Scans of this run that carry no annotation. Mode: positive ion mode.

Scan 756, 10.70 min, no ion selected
strong (>30%): 766.5699 680.4338 740.5333 767.5722 794.6166
medium (5-30%): 681.4372 768.5560 741.5490 792.5890 795.5976 682.4029 812.5436 788.5122
weak (<5%): 769.5188 793.5825 816.6694 742.5441 813.6011 764.4983 796.6738 738.5342

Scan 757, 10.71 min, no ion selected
strong (>30%): 766.5563 680.4443 767.5751 740.5182 794.5940 681.4364
medium (5-30%): 768.5783 741.5306 795.5919 792.5985 812.5303 769.5833 682.5208 816.6566
weak (<5%): 764.5685 788.5605 738.5370 742.5411 793.5685 840.6087

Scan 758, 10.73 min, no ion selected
strong (>30%): 766.5557 680.4267 767.6373 740.5373
medium (5-30%): 681.4241 794.5892 768.5791 741.5560 795.6179 792.5762 769.5960 682.4698 812.4938 816.6630
weak (<5%): 764.5544 793.6300 742.5396 738.5228 817.6337

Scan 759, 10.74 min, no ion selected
strong (>30%): 766.5717 680.4351 740.5363 767.6473
medium (5-30%): 681.4404 794.5762 768.6594 741.6189 792.5538 795.6176 769.5475 812.5612 816.6107 682.4372
weak (<5%): 788.5209 793.5724 738.5408 764.5363 813.5927 742.5308 840.5859

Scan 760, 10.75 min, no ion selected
strong (>30%): 766.5515 680.4380 740.5424 767.5527 794.5995
medium (5-30%): 681.4392 768.6594 741.5074 795.6034 792.5544 682.4232 812.5591 769.5925 816.5755
weak (<5%): 764.5248 788.5875 793.5812 738.5145 796.6739 840.6755

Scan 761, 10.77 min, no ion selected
strong (>30%): 766.5785 680.4424 740.5250 767.5594
medium (5-30%): 794.5934 681.4510 768.5888 741.5203 795.5840 792.6057 812.5502 769.5604 816.5978
weak (<5%): 682.5433 840.5643 738.5376 764.5102 742.5640 793.5836 788.5681

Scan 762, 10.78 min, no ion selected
strong (>30%): 766.5657 680.4296 740.5418 767.6471 681.4423
medium (5-30%): 794.6168 768.5824 741.5495 795.6049 792.5613 812.5464 682.4250 769.5553 816.5481
weak (<5%): 764.5498 738.5494 840.4954 788.5560 742.6030

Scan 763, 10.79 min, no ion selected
strong (>30%): 766.5732 680.4344 740.5441 767.5610 794.5923
medium (5-30%): 681.4285 768.5817 741.5579 795.5806 792.5604 812.6537 769.5751
weak (<5%): 682.4802 816.5704 764.5851 788.5331 738.5627 793.6452 790.5291

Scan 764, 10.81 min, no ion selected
strong (>30%): 766.5538 680.4338 740.5487 767.5616 681.4388
medium (5-30%): 794.5825 768.5712 741.5408 795.5938 792.6406 812.5755 682.4337 816.5767 769.6795
weak (<5%): 738.5208 788.6187 793.5164 840.6086 764.5941

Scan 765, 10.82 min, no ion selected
strong (>30%): 766.5721 680.4218 767.5573 740.5496 794.5955
medium (5-30%): 681.4464 768.5718 741.5610 795.6211 792.5955 769.5693 812.5524 682.4188
weak (<5%): 793.6370 788.6059 738.5016 816.5494 764.5022 840.5542 796.6077

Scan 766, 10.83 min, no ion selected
strong (>30%): 766.5745 680.4338 740.5517 767.5688
medium (5-30%): 794.5723 681.4294 768.5751 741.5638 795.5916 792.5849 812.5432 769.5880
weak (<5%): 682.4140 816.5746 764.5507 788.5464 796.6265

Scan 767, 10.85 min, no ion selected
strong (>30%): 766.5698 680.4278 740.5284 767.5602
medium (5-30%): 681.4325 794.6017 768.5900 741.5239 795.5685 792.5464 769.5587 812.5359 682.4995 816.6163
weak (<5%): 793.5904 788.5065 738.5300 764.5509 813.5754

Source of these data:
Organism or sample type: Mus musculus
MS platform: TSQ Altis
Study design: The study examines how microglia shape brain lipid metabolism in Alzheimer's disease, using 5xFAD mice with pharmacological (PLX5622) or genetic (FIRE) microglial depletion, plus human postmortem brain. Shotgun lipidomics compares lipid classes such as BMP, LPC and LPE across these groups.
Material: cerebrum (brain)
Treatment: control diet (OpenStandard Diet)
This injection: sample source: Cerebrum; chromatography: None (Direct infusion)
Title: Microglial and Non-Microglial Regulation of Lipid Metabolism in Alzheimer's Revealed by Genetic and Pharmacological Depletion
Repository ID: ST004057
